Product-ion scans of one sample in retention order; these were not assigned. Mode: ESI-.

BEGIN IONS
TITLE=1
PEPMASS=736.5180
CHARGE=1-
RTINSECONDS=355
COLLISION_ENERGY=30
736.5167 999
279.2327 6
81.8371 43
END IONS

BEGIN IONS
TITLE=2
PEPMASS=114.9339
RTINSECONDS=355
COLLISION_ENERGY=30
114.9338 999
99.9256 77
97.9313 16
END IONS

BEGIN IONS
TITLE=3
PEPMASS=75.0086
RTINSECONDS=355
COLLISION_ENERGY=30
75.0086 999
72.9931 17
END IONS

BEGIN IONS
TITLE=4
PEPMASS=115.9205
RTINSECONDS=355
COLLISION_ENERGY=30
115.9204 999
99.9256 33
END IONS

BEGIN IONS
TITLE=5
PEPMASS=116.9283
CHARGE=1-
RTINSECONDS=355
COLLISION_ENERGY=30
116.9283 999
99.9256 16
END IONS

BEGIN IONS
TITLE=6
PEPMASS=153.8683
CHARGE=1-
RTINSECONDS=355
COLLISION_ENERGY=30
153.9007 6
153.8682 999
153.8361 5
END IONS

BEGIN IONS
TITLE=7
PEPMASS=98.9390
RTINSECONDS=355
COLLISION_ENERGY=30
99.0093 6
98.9389 999
98.9069 6
97.9311 14
END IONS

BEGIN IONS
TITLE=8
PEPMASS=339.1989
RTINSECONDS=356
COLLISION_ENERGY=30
339.1986 999
283.2413 8
208.2064 7
190.9285 11
146.9381 39
130.9282 8
103.0563 7
63.9523 7
END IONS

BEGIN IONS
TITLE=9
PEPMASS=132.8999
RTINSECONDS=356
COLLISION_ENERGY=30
132.9001 312
116.9203 31
115.9204 999
100.9334 213
END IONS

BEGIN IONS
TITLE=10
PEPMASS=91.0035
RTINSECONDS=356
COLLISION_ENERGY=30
44.9981 999
END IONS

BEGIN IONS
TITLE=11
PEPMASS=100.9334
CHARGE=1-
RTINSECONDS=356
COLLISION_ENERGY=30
100.9333 999
99.9255 9
END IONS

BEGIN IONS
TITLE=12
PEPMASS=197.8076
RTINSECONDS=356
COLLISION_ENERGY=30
197.8075 999
162.8388 616
160.8417 238
END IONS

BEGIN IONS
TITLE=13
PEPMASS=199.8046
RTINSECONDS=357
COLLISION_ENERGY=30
199.8045 999
164.8358 395
162.8387 424
END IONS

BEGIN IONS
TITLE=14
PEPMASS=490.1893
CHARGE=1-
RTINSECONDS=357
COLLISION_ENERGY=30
490.1889 25
454.1678 56
428.1886 148
424.1567 28
410.1790 43
392.1674 55
335.0462 28
186.9333 30
142.9440 55
142.8755 30
141.9603 44
116.9283 999
100.9334 391
99.9257 50
END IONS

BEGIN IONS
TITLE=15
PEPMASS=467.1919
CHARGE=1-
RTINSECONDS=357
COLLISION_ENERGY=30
467.1938 68
431.1699 46
405.1910 352
404.1866 48
387.1800 109
270.2516 98
269.2479 196
142.9437 58
141.9598 41
117.9284 423
116.9283 999
101.9335 160
100.9334 433
96.9599 109
END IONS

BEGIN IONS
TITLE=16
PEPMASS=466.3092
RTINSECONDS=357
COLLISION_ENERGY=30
466.3064 550
430.1676 31
405.1906 42
404.1886 274
386.1784 82
320.2592 26
269.2482 99
186.9336 34
142.9438 73
141.9599 46
117.9283 46
116.9282 999
100.9334 395
96.9599 45
END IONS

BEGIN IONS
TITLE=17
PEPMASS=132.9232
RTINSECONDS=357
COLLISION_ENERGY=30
132.9229 421
116.9203 27
115.9204 999
100.9334 221
END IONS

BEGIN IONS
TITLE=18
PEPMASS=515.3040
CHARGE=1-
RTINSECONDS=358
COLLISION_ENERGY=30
515.3027 999
454.2067 16
444.0521 5
407.2874 8
407.1424 11
363.3022 12
156.9237 7
142.8756 70
125.8731 15
116.9285 16
100.9332 22
END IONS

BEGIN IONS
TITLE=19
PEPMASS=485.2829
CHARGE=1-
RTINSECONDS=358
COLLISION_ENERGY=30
485.2805 999
449.1862 31
417.2832 12
412.1364 13
116.9283 122
100.9334 124
99.9256 67
53.9212 41
53.9175 5
END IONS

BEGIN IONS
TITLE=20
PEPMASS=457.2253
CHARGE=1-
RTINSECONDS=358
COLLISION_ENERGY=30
409.2018 16
383.1867 16
172.9545 94
154.9439 33
145.0617 12
116.9282 38
101.9335 16
100.9334 999
END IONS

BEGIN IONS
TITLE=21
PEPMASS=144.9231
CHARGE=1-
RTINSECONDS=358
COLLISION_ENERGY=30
144.9232 17
101.9336 19
100.9334 999
END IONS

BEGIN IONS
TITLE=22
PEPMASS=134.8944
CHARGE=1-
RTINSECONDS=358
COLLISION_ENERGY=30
134.9216 7
134.8944 999
134.8664 16
END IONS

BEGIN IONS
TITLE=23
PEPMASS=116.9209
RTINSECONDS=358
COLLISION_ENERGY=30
99.9257 999
END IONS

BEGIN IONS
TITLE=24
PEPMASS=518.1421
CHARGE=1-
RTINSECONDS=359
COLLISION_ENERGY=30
482.1643 90
410.1379 17
409.1358 999
407.1417 28
177.0100 17
168.8912 21
155.8833 75
152.9958 16
128.0099 11
125.8730 211
100.9334 16
END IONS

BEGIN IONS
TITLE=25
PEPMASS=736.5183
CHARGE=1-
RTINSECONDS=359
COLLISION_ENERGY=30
736.5170 999
279.2324 5
116.9283 6
END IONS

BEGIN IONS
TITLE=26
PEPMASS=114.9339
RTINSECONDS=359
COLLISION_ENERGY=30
114.9338 999
99.9256 83
97.9310 15
END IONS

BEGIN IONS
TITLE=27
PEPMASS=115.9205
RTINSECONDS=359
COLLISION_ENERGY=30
115.9204 999
99.9256 30
END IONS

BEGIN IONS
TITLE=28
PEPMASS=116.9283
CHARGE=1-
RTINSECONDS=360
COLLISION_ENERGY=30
116.9283 999
99.9256 16
END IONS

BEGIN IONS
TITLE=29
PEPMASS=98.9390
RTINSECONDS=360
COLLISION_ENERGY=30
98.9389 999
97.9311 10
END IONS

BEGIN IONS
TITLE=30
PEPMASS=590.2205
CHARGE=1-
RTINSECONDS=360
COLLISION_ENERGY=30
572.2081 238
554.2012 177
492.2011 147
444.2903 214
430.1461 113
260.0007 112
218.9752 242
217.9908 135
156.9229 260
139.9441 309
128.9283 110
116.9281 118
100.9334 999
99.9256 118
END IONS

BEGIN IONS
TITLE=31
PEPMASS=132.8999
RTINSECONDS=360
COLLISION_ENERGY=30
132.9000 415
116.9205 35
115.9204 999
100.9334 232
END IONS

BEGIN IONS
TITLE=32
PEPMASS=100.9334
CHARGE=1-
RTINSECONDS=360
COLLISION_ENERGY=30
100.9334 999
99.9255 12
END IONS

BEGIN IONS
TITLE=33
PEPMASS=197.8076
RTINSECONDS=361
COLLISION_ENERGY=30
197.8076 999
162.8388 599
160.8418 234
END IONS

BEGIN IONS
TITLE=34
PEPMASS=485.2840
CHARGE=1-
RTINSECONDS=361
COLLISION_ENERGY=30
485.2809 999
413.1287 7
412.1348 30
411.1314 8
127.8706 10
116.9283 295
100.9334 305
99.9257 5
53.9211 40
53.9175 7
END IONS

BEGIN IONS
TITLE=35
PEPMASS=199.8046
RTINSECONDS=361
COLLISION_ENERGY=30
199.8046 999
164.8358 443
162.8388 465
END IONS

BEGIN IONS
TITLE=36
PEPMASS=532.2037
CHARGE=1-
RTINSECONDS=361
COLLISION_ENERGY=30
532.2037 229
496.1838 94
424.1631 138
422.1819 168
407.1760 999
381.1957 90
380.1874 195
206.9420 301
172.9367 130
170.9212 116
132.9055 222
116.9285 201
100.9333 271
99.9257 411
END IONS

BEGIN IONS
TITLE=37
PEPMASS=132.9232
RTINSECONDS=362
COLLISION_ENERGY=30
132.9230 436
116.9204 30
115.9204 999
100.9334 223
END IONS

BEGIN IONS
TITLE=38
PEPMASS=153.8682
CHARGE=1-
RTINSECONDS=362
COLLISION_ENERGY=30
153.8683 999
49.0433 6
END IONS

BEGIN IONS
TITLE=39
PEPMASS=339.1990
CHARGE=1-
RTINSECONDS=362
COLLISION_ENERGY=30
339.1988 999
322.1082 5
282.8834 7
146.9385 37
102.9489 8
END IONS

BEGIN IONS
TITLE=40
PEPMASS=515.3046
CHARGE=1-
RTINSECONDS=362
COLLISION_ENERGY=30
515.3023 999
489.2963 6
407.1395 34
175.1979 5
123.8778 8
116.9288 18
100.9335 18
99.9255 8
END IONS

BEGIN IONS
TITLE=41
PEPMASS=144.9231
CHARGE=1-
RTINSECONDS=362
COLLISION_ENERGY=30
144.9231 20
116.9283 10
101.9334 19
100.9334 999
END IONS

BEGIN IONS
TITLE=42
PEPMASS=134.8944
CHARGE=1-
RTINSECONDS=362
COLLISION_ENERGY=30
134.9215 8
134.8943 999
134.8663 16
END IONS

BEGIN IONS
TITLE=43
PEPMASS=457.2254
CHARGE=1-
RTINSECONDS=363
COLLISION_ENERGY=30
457.2301 14
409.2039 17
383.1866 16
172.9544 91
154.9440 30
116.9283 34
115.9205 10
101.9336 19
100.9334 999
END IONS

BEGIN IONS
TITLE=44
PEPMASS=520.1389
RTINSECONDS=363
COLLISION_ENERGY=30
484.1602 78
482.1662 39
412.1348 29
411.1333 999
411.0618 24
410.1384 64
409.1360 520
295.2656 33
168.8923 19
157.8803 83
155.8834 45
152.9954 28
127.8700 198
125.8731 131
END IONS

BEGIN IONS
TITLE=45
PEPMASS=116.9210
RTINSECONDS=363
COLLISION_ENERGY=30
99.9258 999
END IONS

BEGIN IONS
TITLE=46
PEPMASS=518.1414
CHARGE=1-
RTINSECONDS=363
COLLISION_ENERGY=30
482.1666 87
410.1394 24
409.1361 999
407.1401 19
168.8922 15
155.8836 72
152.9955 12
125.8731 220
END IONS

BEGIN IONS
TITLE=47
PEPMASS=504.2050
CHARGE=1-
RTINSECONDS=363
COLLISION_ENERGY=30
468.1812 30
466.2962 49
442.2061 137
424.1573 34
406.1885 47
180.0662 29
156.9598 52
156.9235 26
155.9755 50
139.9444 53
128.9647 22
116.9283 999
100.9334 302
99.9257 43
END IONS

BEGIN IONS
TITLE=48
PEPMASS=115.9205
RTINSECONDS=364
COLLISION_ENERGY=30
115.9204 999
99.9256 27
END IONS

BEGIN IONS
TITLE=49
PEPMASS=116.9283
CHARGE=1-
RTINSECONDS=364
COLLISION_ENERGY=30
116.9283 999
99.9256 14
END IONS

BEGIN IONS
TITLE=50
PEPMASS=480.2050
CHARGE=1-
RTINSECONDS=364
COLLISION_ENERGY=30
480.2046 41
442.2951 69
418.2055 166
400.2037 35
334.2771 16
284.2672 17
283.2633 999
214.0479 25
180.0662 26
156.9595 32
156.9230 20
155.9755 28
116.9282 599
100.9334 184
END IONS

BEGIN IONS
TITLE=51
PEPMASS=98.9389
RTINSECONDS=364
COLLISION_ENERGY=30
98.9389 999
97.9308 10
END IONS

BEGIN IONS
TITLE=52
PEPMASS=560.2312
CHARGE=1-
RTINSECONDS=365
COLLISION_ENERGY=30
525.2172 233
524.2206 24
480.2214 20
401.1601 15
201.8593 15
156.9473 21
118.9002 33
117.9284 24
116.9283 999
100.9336 37
87.9116 13
END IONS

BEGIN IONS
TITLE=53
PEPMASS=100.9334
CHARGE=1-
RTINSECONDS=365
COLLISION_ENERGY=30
100.9333 999
99.9256 10
END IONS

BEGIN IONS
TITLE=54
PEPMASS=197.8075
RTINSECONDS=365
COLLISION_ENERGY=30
197.8075 999
162.8387 633
160.8418 242
END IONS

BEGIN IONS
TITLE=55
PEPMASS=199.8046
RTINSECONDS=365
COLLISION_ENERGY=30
199.8045 999
164.8358 411
162.8388 469
99.9254 10
END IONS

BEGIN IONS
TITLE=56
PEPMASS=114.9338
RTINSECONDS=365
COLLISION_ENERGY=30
114.9338 999
99.9256 98
97.9310 18
END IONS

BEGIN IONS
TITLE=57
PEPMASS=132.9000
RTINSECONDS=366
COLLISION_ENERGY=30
132.9001 367
116.9204 30
115.9204 999
100.9334 217
END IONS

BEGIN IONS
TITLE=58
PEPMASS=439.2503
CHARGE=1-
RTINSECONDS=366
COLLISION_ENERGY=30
439.2530 999
421.2430 29
403.2845 86
396.2676 6
395.3248 10
395.2621 81
377.2500 40
359.2946 11
313.2397 12
152.9967 8
116.9283 260
100.9335 63
99.9258 16
84.9387 47
END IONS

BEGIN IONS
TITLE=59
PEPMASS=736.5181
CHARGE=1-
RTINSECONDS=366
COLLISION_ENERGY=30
736.5170 999
687.5446 7
279.2320 6
116.9285 10
END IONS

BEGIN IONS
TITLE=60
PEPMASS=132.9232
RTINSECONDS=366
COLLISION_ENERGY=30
132.9231 424
116.9204 26
115.9204 999
100.9334 221
END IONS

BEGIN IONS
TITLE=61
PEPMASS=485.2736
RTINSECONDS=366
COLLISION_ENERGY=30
485.2803 999
156.9233 11
117.9283 11
116.9283 702
101.9336 25
100.9334 740
99.9259 10
53.9211 38
END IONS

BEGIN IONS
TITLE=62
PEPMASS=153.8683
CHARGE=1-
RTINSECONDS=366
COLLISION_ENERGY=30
153.9011 7
153.8682 999
153.8424 5
153.8352 5
END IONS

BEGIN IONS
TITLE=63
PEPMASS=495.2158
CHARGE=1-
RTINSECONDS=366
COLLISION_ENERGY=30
495.2119 209
477.2066 59
434.2016 62
433.2149 145
415.2047 141
390.2095 84
349.2845 121
306.2804 88
170.9388 109
152.9962 66
130.0143 166
116.9283 162
115.9444 131
100.9334 999
END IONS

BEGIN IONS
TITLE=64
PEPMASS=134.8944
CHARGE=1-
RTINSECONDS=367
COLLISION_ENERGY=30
134.9216 8
134.8943 999
134.8663 16
END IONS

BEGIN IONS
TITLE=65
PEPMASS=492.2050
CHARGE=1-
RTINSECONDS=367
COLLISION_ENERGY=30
492.2000 85
456.1213 77
448.3213 95
434.2641 80
433.2635 99
430.2043 251
412.1932 82
394.1808 44
180.0663 408
142.9440 71
141.9603 46
116.9283 999
100.9334 391
99.9256 45
END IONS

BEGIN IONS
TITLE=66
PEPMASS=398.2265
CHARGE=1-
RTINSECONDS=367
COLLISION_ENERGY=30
381.1730 36
380.2884 16
372.1960 14
363.1586 17
362.2605 124
361.2580 31
360.2532 999
355.1941 17
352.1591 16
156.9230 21
116.9284 52
100.9335 49
74.0246 647
72.0455 21
END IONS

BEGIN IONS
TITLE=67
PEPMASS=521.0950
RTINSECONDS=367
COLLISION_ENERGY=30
521.0955 33
503.2893 12
491.2900 13
485.1173 14
477.2268 20
475.2148 33
453.2979 72
431.2227 24
412.1379 13
397.2747 17
295.2625 13
160.8418 999
125.8730 969
123.8777 22
END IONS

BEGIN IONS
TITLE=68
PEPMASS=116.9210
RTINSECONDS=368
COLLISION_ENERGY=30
99.9256 999
END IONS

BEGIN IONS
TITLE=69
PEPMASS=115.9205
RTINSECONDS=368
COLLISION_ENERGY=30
115.9204 999
99.9256 28
END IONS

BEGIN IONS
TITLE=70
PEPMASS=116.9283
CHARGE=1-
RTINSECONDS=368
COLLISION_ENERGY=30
116.9284 999
99.9256 17
END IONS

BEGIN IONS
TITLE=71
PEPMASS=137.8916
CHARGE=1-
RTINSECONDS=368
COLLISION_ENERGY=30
137.8914 999
99.9259 6
END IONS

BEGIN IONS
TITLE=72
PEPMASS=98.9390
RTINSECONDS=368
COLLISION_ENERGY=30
98.9389 999
97.9311 11
END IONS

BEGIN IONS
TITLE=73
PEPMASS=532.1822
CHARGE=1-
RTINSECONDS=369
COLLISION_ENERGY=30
514.1658 206
496.1589 82
467.1770 115
379.0545 118
284.0042 92
202.9472 77
187.9241 84
147.0120 80
146.9209 95
130.9267 102
116.9284 114
100.9334 999
99.9254 95
99.0084 107
END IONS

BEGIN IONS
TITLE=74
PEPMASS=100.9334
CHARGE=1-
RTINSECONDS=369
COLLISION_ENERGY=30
100.9334 999
99.9255 9
END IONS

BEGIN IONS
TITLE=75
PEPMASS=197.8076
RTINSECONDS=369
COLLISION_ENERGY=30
197.8075 999
162.8387 637
160.8418 237
END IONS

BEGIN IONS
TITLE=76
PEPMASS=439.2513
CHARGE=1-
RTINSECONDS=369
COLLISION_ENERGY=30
439.2529 999
421.2386 26
403.2847 8
395.2612 87
393.1776 7
377.2510 39
313.2382 9
303.2321 9
158.9237 9
116.9283 246
102.9320 10
100.9335 72
99.9256 25
84.9386 43
END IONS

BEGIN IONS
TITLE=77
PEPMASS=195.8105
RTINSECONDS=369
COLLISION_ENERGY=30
195.8105 999
177.8949 11
160.8418 866
158.8463 17
128.0097 27
END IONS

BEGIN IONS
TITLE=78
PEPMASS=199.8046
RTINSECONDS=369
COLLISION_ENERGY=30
199.8046 999
164.8358 419
162.8388 484
99.9259 14
END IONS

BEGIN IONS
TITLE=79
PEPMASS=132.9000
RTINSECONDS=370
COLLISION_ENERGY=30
132.9001 365
116.9203 26
115.9204 999
100.9334 220
END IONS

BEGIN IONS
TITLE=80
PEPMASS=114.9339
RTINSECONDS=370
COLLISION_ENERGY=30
114.9338 999
99.9256 87
97.9312 20
END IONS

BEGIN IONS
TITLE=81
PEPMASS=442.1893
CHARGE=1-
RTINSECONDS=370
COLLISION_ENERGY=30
442.1916 116
398.3102 50
394.1658 21
380.1888 344
362.1779 61
359.1504 20
296.2578 31
186.9341 40
180.0663 196
142.9435 62
141.9601 39
116.9283 999
103.0037 25
100.9334 390
END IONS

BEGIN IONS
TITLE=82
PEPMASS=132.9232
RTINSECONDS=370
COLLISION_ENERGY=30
132.9230 426
116.9205 25
115.9204 999
100.9334 220
END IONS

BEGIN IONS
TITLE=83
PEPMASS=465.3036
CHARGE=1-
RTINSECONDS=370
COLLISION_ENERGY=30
465.3027 999
96.9599 81
END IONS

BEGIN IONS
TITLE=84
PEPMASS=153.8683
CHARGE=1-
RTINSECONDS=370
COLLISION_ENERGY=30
153.9006 7
153.8683 999
END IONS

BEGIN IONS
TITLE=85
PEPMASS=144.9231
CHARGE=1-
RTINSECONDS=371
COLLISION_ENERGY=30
144.9232 20
116.9284 14
101.9336 26
100.9334 999
END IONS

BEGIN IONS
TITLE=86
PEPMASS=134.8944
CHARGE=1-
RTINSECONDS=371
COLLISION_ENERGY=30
134.9215 6
134.9153 5
134.8943 999
134.8663 15
END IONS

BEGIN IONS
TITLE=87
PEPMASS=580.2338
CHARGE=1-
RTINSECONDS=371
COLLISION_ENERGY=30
580.2314 364
544.2125 434
520.1885 359
503.1859 361
478.2916 150
437.2662 209
283.2638 425
222.9338 163
205.9313 192
178.8843 153
164.9046 140
152.9955 999
141.9599 394
78.9590 238
END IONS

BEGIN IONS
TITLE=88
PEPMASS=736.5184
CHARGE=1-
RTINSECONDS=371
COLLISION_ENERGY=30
736.5172 999
687.5400 6
279.2325 7
116.9284 7
88.0402 5
END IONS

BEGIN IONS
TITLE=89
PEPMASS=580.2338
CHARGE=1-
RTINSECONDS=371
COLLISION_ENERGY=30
563.2255 138
545.2145 386
521.1914 272
504.1882 286
503.1855 140
284.2671 174
283.2636 290
236.9243 133
205.9307 155
196.8943 192
164.9052 130
152.9955 999
141.9599 320
78.9589 299
END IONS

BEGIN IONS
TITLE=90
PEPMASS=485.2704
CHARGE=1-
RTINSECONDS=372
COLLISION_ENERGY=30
156.9231 11
117.9286 14
116.9282 949
115.9202 19
101.9335 16
100.9333 999
53.9210 36
END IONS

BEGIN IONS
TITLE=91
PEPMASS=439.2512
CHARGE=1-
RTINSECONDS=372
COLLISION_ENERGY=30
439.2505 435
422.2456 86
396.2632 416
395.2620 77
378.2522 137
377.2495 46
155.9519 43
117.9281 327
116.9284 999
101.9337 97
100.9336 283
99.9258 140
85.9385 100
84.9387 197
END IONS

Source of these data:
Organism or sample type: Mus musculus
Acquired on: Thermo Orbitrap Exploris 120
Extract: 80% methanol-water
Treatment: saline control (gavage)
Dose: 0 mg/kg
Material: ileal contents
Time: 8 weeks
Strain: C57BL/6J
Dataset: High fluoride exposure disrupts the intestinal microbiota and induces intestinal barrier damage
